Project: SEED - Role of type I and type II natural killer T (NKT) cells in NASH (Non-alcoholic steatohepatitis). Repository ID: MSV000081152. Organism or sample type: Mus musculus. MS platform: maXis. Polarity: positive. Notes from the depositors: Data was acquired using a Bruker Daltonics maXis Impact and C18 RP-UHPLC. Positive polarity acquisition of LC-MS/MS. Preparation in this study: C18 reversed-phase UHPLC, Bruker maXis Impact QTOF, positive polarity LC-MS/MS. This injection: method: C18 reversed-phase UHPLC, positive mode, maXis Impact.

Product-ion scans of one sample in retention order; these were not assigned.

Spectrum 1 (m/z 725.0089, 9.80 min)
strong (>30%): 87.0460
medium (5-30%): 81.0335 88.0502 117.0929 145.0885 200.1272 203.1314 233.1816 261.1768 341.2036 417.2568 475.2968 704.4910 704.9781
weak (<5%): 115.0756 229.1527 255.1646 591.3928

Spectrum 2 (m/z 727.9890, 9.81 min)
strong (>30%): 727.9908
medium (5-30%): 87.0459 200.1276 203.1328 724.8279 725.1612 725.5045 725.8398 726.1794
weak (<5%): 145.0891 158.9670 261.1756 341.2007 591.3865 704.4763 704.9873 705.4976 707.4738

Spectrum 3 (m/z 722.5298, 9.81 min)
strong (>30%): 87.0458 203.1319
medium (5-30%): 99.0819 117.0946 145.0880 157.1276 175.1356 200.1290 229.1481 233.1805 261.1746 319.2092 341.2024 417.2570 447.3051 475.3012 649.4227 704.4841

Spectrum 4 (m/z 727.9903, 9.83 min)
strong (>30%): 87.0457 727.9879
medium (5-30%): 203.1324 724.8326 725.1639 725.5031 725.8405
weak (<5%): 145.0892 200.1279 229.1468 261.1760 341.1985 359.2076 475.3008 649.4134 704.4880 704.9879 726.1787

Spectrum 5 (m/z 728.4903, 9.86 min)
strong (>30%): 87.0461 728.4921
medium (5-30%): 145.0899 203.1326 319.2173 417.2571 704.4864 704.9891 724.8292 725.1685 725.5078 725.8467 726.1755 726.5071
weak (<5%): 200.1291 533.3453 705.4897 707.4717

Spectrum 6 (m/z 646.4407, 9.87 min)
strong (>30%): 646.4407
medium (5-30%): 157.1257 226.9566 623.9384
weak (<5%): 90.9792 158.1292 623.4124

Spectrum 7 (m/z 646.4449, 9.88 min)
strong (>30%): 646.4408
medium (5-30%): 99.0825 157.1267 623.4359 623.9455
weak (<5%): 215.1718 216.9275 226.9546 330.8921 429.2972

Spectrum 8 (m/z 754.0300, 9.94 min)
strong (>30%): 87.0450 203.1322
medium (5-30%): 88.0493 99.0819 117.0936 145.0880 175.1393 200.1262 204.1356 216.9250 226.9581 229.1456 233.1797 261.1733 417.2521 475.3015 733.5014 734.0067

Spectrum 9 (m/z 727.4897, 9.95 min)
strong (>30%): 87.0454 724.8288 725.1632 725.5104 725.8464 727.4907
medium (5-30%): 117.0928 203.1321 409.2732 438.2944 438.7959 467.8127
weak (<5%): 331.2135 388.8568 467.3141 525.8687 583.4040 725.6097

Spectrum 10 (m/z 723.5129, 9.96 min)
strong (>30%): 87.0461 117.0946
medium (5-30%): 88.0510 157.1238 175.1359 186.1297 203.1328 226.9542 233.1804 309.2826 380.7524 389.2578 475.2933 496.3475 505.3494 506.3584 563.3890 679.4716

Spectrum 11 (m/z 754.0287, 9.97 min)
strong (>30%): 87.0456
medium (5-30%): 88.0486 117.0919 145.0885 200.1246 203.1321 233.1791 261.1752 319.2169 341.2035 417.2540 733.5003 734.0068
weak (<5%): 115.0773 157.1264 359.2118 533.3394 591.3909

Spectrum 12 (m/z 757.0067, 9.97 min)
strong (>30%): 757.0096
medium (5-30%): 87.0462 203.1316
weak (<5%): 99.0830 145.0875 200.1251 204.1358 216.9253 229.1469 261.1743 341.1972 417.2536 475.2957 573.3779 707.4718 733.4995 734.0057 754.5013

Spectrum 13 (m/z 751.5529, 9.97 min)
strong (>30%): 87.0462
medium (5-30%): 117.0928 145.0894 157.1268 175.1350 200.1271 203.1328 229.1477 233.1813 261.1737 341.2024 417.2567 748.5001
weak (<5%): 88.0518 204.1383 216.9301 649.4276 707.4762

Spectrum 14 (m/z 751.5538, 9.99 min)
strong (>30%): 87.0457 203.1332
medium (5-30%): 117.0918 145.0896 175.1349 200.1255 229.1447 261.1751 341.2001 417.2516 475.2913 533.3325
weak (<5%): 319.2180 399.2409 591.3848 725.5095 725.8378 733.5011

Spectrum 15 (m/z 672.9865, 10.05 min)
strong (>30%): 157.1256 669.4441 669.9481
medium (5-30%): 87.0444 99.0837 115.0737 175.1405 200.9559 215.1679 226.9606 352.8434 420.8365 442.7622 652.4559 652.9655 670.4426 671.4393

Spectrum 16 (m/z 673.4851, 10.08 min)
strong (>30%): 87.0456 99.0832 157.1265 652.4579 669.9465 670.4482 670.9489
medium (5-30%): 233.1808 354.2488 652.9525

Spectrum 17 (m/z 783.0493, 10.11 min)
strong (>30%): 87.0458 200.1265 203.1325
medium (5-30%): 88.0469 117.0945 145.0886 229.1455 261.1727 262.1765 319.2195 399.2366 417.2470 708.4694 725.4987 762.5286 779.5283 780.5355 783.0534

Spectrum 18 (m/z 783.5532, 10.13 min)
strong (>30%): 87.0459 203.1339
medium (5-30%): 99.0820 117.0934 145.0901 175.1360 200.1262 229.1484 261.1739 319.2167 341.1982 417.2509 475.3035 533.3411 725.8502 762.5297 783.5484
weak (<5%): 763.0382

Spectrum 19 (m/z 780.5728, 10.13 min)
strong (>30%): 87.0459 203.1332
medium (5-30%): 88.0492 117.0927 145.0881 175.1369 200.1249 226.9566 229.1458 258.1714 261.1773 319.2219 359.2097 533.3368 762.5206 765.5172
weak (<5%): 81.0340 158.9680

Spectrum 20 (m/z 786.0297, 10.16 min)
strong (>30%): 87.0459 786.0309
medium (5-30%): 200.1264 203.1315
weak (<5%): 81.0330 117.0931 145.0897 261.1739 319.2161 341.2031 417.2525 475.2970 533.3403 591.3748 762.5270 763.0277 783.0527 783.5483

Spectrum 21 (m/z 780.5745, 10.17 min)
strong (>30%): 87.0462 203.1318
medium (5-30%): 88.0479 117.0945 145.0885 157.1266 175.1375 200.1250 226.9560 229.1497 261.1765 319.2189 341.1934 417.2537 475.2905 533.3461 762.5260 765.5175

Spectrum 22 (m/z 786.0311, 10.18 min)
strong (>30%): 786.0308
medium (5-30%): 87.0456 203.1326
weak (<5%): 81.0340 145.0882 200.1257 226.9549 229.1499 261.1761 319.2184 341.1965 417.2545 475.2999 707.4666 762.5274 763.0270 763.5316 783.5563

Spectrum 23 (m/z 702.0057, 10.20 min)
strong (>30%): 157.1266 226.9541 698.4615 698.9661 699.4695
medium (5-30%): 87.0456 99.0844 115.0773 158.9684 215.1692 233.1822 681.9784 699.9736

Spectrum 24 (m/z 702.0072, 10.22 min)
strong (>30%): 99.0822 157.1270 226.9553 698.4625 698.9639 699.4648
medium (5-30%): 115.0766 117.0958 158.1288 158.9672 177.1213 206.1439 215.1683 362.8315 362.9381 681.4764 682.4885

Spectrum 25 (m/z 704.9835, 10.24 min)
strong (>30%): 704.9835
medium (5-30%): 157.1252 158.9681 226.9547 362.9355 681.4741
weak (<5%): 87.0467 99.0828 115.0768 117.0949 294.9446 681.9762

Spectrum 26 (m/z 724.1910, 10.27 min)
strong (>30%): 87.0451 117.0941 175.1375 233.1815 380.2538 389.2567 409.2739 438.2946 447.3012 467.3170 496.3437 496.8369 505.3422 525.3600 554.8869 563.3890 621.4294 679.4706

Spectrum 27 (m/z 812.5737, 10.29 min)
strong (>30%): 87.0460 203.1326
medium (5-30%): 81.0340 117.0935 145.0881 175.1364 200.1241 229.1476 233.1801 258.1691 261.1765 319.2141 341.1989 417.2532 812.5799
weak (<5%): 99.0818 157.1263 475.2979

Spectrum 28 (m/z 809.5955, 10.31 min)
strong (>30%): 87.0455 203.1323
medium (5-30%): 88.0483 115.0785 117.0937 145.0886 157.1273 175.1359 200.1262 229.1514 233.1818 261.1747 319.2160 359.2050 417.2512 475.2943 791.5728 792.0568

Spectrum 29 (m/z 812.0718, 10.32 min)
strong (>30%): 87.0455
medium (5-30%): 81.0322 88.0501 99.0825 117.0935 145.0894 175.1391 200.1264 203.1324 233.1774 261.1755 319.2198 341.2039 417.2530 792.0468 812.0778
weak (<5%): 229.1468 457.2894

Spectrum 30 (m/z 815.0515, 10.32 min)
strong (>30%): 815.0510
medium (5-30%): 87.0456 203.1315
weak (<5%): 81.0336 145.0894 200.1241 229.1472 258.1679 261.1750 341.2016 417.2515 475.2950 533.3351 591.3826 707.4692 812.0742 812.5686 813.0748

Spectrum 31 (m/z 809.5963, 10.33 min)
strong (>30%): 87.0452
medium (5-30%): 81.0317 88.0495 117.0932 145.0884 157.1265 175.1352 200.1245 203.1326 204.1367 226.9539 233.1817 255.1617 261.1752 319.2200 341.2021 591.3784 649.4211

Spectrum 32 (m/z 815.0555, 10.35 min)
strong (>30%): 815.0524
medium (5-30%): 87.0452 203.1321
weak (<5%): 145.0874 200.1252 229.1459 261.1739 319.2173 341.2045 359.2106 417.2525 475.2975 591.3837 791.5508 792.0634 812.0693 812.5722 813.0748

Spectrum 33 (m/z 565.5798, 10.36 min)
strong (>30%): 158.9678 282.2837 299.3119 310.3160
medium (5-30%): 90.9770 226.9566 281.3015 283.2865 300.3166 309.3326 311.3196 327.3428 328.3466 562.3420 563.3873 565.5806
weak (<5%): 312.3268 562.4050

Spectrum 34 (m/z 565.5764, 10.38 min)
strong (>30%): 226.9555 282.2851 299.3131 310.3168
medium (5-30%): 90.9780 158.9677 281.3015 283.2870 300.3131 309.3309 311.3218 327.3420 328.3475 562.3348 563.3841 565.5798
weak (<5%): 284.2919 563.3447

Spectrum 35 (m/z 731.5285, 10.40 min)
strong (>30%): 87.0457 99.0824 117.0943 157.1268 226.9538 727.9860 728.4890
medium (5-30%): 115.0774 158.9665 206.1449 215.1708 273.2066 320.8702 711.0035 711.5081 728.9846 729.4929

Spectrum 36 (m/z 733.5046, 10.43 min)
strong (>30%): 733.5046
medium (5-30%): 99.0839 157.1250 226.9561
weak (<5%): 81.0317 87.0462 115.0767 145.0923 158.1273 158.9669 175.1381 177.1207 206.1423 215.1712 216.9270 469.3138 710.5039 710.9958

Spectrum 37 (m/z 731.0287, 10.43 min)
strong (>30%): 87.0465 157.1271 727.4891 727.9878 728.4835
medium (5-30%): 99.0825 115.0792 158.1305 158.9656 177.1234 206.1456 226.9572 320.8718 411.2796 429.2977 710.5139 728.9968 729.4951

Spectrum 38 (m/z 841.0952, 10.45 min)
strong (>30%): 87.0456 203.1310
medium (5-30%): 88.0504 117.0937 145.0882 157.1249 175.1366 200.1268 226.9544 229.1457 233.1791 261.1760 262.1769 319.2172 341.2020 359.2062 533.3344 841.1007

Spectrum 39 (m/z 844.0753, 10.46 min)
strong (>30%): 844.0753
medium (5-30%): 87.0458 200.1253 203.1320 841.5936
weak (<5%): 81.0326 117.0920 145.0884 229.1470 258.1701 261.1749 319.2185 341.2039 417.2571 475.2971 533.3359 841.0950 842.1021

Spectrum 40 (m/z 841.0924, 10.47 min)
strong (>30%): 87.0455 200.1269 203.1312
medium (5-30%): 115.0784 117.0920 145.0885 157.1252 175.1374 226.9546 229.1460 233.1780 261.1752 341.1982 399.2380 417.2488 475.2971 820.5718 841.0933

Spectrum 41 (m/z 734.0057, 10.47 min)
strong (>30%): 734.0057
medium (5-30%): 99.0818 157.1278 158.9659 226.9542 731.5213
weak (<5%): 87.0485 90.9792 215.1687 698.9511

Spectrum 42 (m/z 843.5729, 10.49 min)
strong (>30%): 843.5720
medium (5-30%): 87.0450 200.1273 203.1319
weak (<5%): 117.0933 145.0891 229.1459 233.1817 258.1683 261.1756 319.2232 341.2026 399.2442 417.2510 533.3349 765.5080 841.0987 841.5981

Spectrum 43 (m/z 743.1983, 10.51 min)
strong (>30%): 87.0450 117.0929 175.1355 203.1317 216.9253 226.9578 724.8260 729.1779 741.5065
medium (5-30%): 157.1241 197.1184 261.1740 359.2086 409.2791 438.3047 475.2934 525.3557 539.3502

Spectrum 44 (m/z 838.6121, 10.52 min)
strong (>30%): 87.0463 203.1326
medium (5-30%): 117.0931 145.0884 157.1258 175.1373 200.1261 226.9551 229.1463 258.1679 261.1765 319.2151 359.2135 417.2504 533.3365 591.3807 649.4208 820.5677

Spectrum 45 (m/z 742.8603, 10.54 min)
strong (>30%): 87.0460 117.0932 175.1380 203.1326
medium (5-30%): 145.0888 157.1252 200.1269 216.9287 229.1527 233.1810 258.1659 261.1768 319.2198 380.2573 389.2572 525.3578 533.3404 621.4322

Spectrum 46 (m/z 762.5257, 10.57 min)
strong (>30%): 762.5239
medium (5-30%): 157.1257 216.9259 226.9553 760.5546
weak (<5%): 81.0327 87.0444 90.9782 99.0829 177.1224 215.1712 218.9200 739.5305 744.1706 744.5006 744.8473 745.1955

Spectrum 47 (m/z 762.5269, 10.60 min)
strong (>30%): 762.5250
medium (5-30%): 157.1261 177.1235 226.9558
weak (<5%): 87.0473 90.9794 99.0812 115.0775 158.1290 158.9697 206.1443 215.1691 216.9244 429.2878 727.4866 744.1706 744.5101 744.8684

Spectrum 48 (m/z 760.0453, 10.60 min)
strong (>30%): 157.1249 226.9551 756.5038 757.0077 757.5109
medium (5-30%): 81.0346 99.0841 117.0924 158.9683 175.1364 177.1228 215.1661 216.9283 218.9235 429.2847 545.3768 758.0154 758.5146

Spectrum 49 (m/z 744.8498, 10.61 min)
strong (>30%): 744.8491
medium (5-30%): 87.0446 117.0931 145.0883 157.1252 200.1271 203.1309 261.1732 341.2066 380.2548 409.2747 438.3023 467.3173 496.3406 525.3585 563.3763 679.4820 737.5168

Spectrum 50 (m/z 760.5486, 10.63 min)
strong (>30%): 157.1254 215.1702 216.9271 226.9578 757.0077 757.5044 758.0049
medium (5-30%): 87.0449 158.9682 200.1270 218.9235 313.2041 352.8026 371.2505 429.2873 727.9907

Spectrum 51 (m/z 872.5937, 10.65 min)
strong (>30%): 872.5928
medium (5-30%): 87.0453 200.1247 203.1314 870.1168 870.6177
weak (<5%): 81.0324 88.0496 117.0941 145.0904 226.9548 229.1473 261.1749 319.2190 341.1999 417.2556 707.4699 765.5081

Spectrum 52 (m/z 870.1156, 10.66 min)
strong (>30%): 87.0451 203.1325
medium (5-30%): 99.0806 117.0938 145.0905 175.1377 200.1248 226.9578 229.1482 233.1784 261.1778 309.2834 319.2170 341.2012 359.2092 457.2802 475.2976 870.1089

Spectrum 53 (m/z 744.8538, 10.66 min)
strong (>30%): 87.0457 744.8517
medium (5-30%): 99.0826 117.0924 145.0897 175.1361 200.1242 203.1321 216.9252 226.9554 409.2749 438.2987 447.3047 467.3203 496.3390 525.3638 679.4676 737.5125

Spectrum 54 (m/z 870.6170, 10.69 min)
strong (>30%): 87.0453 203.1311
medium (5-30%): 88.0501 117.0934 145.0898 175.1342 200.1240 226.9534 229.1457 233.1775 261.1732 319.2167 341.1983 417.2527 475.2912 823.5577 868.6317 870.6113

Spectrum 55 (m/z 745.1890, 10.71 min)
strong (>30%): 745.1914
medium (5-30%): 87.0462 117.0934 200.1226 380.2522 389.2574 409.2731 438.2982 438.8015 447.2995 467.3097 467.8168 496.3342 525.3559 525.8703 563.3843 679.4687 737.5138

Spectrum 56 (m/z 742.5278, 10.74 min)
strong (>30%): 87.0470 99.0827 117.0920 157.1259 175.1375 203.1307 229.1447 380.2537 409.2758 409.7758 438.2960 496.3409 496.8399 505.3402 525.3668 563.3849 621.4350 737.5124

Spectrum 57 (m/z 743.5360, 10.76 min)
strong (>30%): 87.0460 117.0942 175.1378 226.9574 233.1806 371.2447 389.2569 409.2734 409.7770 438.2918 447.2997 467.3177 525.8608 554.3806 563.3815 621.4212 679.4666 737.5133

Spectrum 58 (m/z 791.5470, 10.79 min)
strong (>30%): 791.5466
medium (5-30%): 157.1273 158.9678 216.9259 226.9585
weak (<5%): 87.0441 99.0834 177.1228 206.1407 218.9249 411.2744 744.8525 757.0079 769.0273 789.5659

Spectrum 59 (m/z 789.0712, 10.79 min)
strong (>30%): 157.1253 226.9556 785.5286 786.0295 786.5291
medium (5-30%): 87.0461 99.0814 115.0798 117.0915 158.9657 175.1364 177.1238 206.1411 215.1688 216.9269 745.1849 756.5062 787.0419

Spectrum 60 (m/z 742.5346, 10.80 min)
strong (>30%): 87.0440 117.0934 157.1277 175.1378 186.1288 203.1322 233.1798 380.2525 409.2758 438.2972 447.2962 467.3204 496.3451 525.3618 563.3914 583.4050 679.4703 737.5146

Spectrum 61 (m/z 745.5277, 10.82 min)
strong (>30%): 745.5269
medium (5-30%): 87.0458 117.0945 175.1363 233.1801 380.2516 389.2580 409.2757 438.2953 447.2974 467.3170 496.3391 525.8645 554.3818 583.4077 621.4308 679.4647 737.5104

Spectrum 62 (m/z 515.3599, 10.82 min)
strong (>30%): 515.3635
medium (5-30%): 90.9795 107.9695 158.9698 184.8921 226.9577 243.9456 469.3191

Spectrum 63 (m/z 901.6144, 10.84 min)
strong (>30%): 901.6141
medium (5-30%): 87.0459 200.1250 203.1316 226.9551 309.2838 899.1359 899.6411 899.9650
weak (<5%): 99.0829 117.0929 145.0897 229.1445 258.1682 261.1754 341.2041 362.9253 417.2578

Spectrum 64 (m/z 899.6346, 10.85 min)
strong (>30%): 87.0453 203.1311 309.2863 899.6336
medium (5-30%): 117.0929 145.0886 157.1260 175.1364 200.1260 204.1346 216.9263 226.9544 229.1467 258.1680 261.1738 310.2863 319.2131 417.2531

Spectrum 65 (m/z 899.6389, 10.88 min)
strong (>30%): 87.0453 203.1311 309.2856 899.6382
medium (5-30%): 115.0779 117.0932 145.0878 175.1353 200.1257 226.9538 229.1471 261.1734 283.2671 319.2220 399.2442 417.2542 420.8993 815.0554

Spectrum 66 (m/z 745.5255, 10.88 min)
strong (>30%): 745.5261
medium (5-30%): 99.0814 117.0933 371.2465 389.2570 409.2739 438.2961 447.3032 467.3157 467.8206 496.3390 505.3395 525.3599 525.8628 554.3822 583.4054 679.4685 737.5146

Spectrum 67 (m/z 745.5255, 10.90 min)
strong (>30%): 745.5287
medium (5-30%): 87.0454 117.0919 226.9588 313.2010 380.2532 389.2607 409.2754 409.7785 438.2968 447.3003 467.3195 496.3391 496.8451 525.3606 554.3854 621.4290 737.5145

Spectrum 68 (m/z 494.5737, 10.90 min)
strong (>30%): 494.5740
medium (5-30%): 90.9784 158.9678 226.9571
weak (<5%): 87.0458 184.8942 222.9834

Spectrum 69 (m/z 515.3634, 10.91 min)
strong (>30%): 515.3641
medium (5-30%): 90.9772 158.9667 226.9526 469.3299
weak (<5%): 176.0701 243.9478

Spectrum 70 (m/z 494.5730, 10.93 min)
strong (>30%): 494.5739
medium (5-30%): 90.9774 158.9671 184.8916 226.9549

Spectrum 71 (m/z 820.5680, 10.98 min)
strong (>30%): 820.5672
medium (5-30%): 157.1252 226.9557 420.8932 785.5262
weak (<5%): 87.0453 200.1246 203.1294 206.1446 207.1347 215.1688 235.1696 352.8985 371.2431 429.2916 786.0222 817.5705 818.5947

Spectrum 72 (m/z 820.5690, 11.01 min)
strong (>30%): 820.5667
medium (5-30%): 87.0449 157.1261 216.9261 226.9548
weak (<5%): 158.1268 158.9673 175.1377 203.1299 215.1699 452.7995 510.3419 786.5404 817.2048 817.5522 818.0796 818.5957

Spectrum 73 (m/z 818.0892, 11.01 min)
strong (>30%): 157.1253 814.5476 815.0530 815.5446
medium (5-30%): 87.0450 90.9794 115.0776 117.0933 158.1284 158.9689 215.1663 216.9299 226.9536 270.9820 429.2868 763.5221 786.0231 816.0552

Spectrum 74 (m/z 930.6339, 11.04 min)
strong (>30%): 930.6351
medium (5-30%): 87.0452 200.1242 203.1303 309.2825 928.1582 928.6573 928.9927
weak (<5%): 88.0487 117.0947 226.9603 233.1798 261.1772 310.2912 319.2184 341.1938 352.9005 906.3063
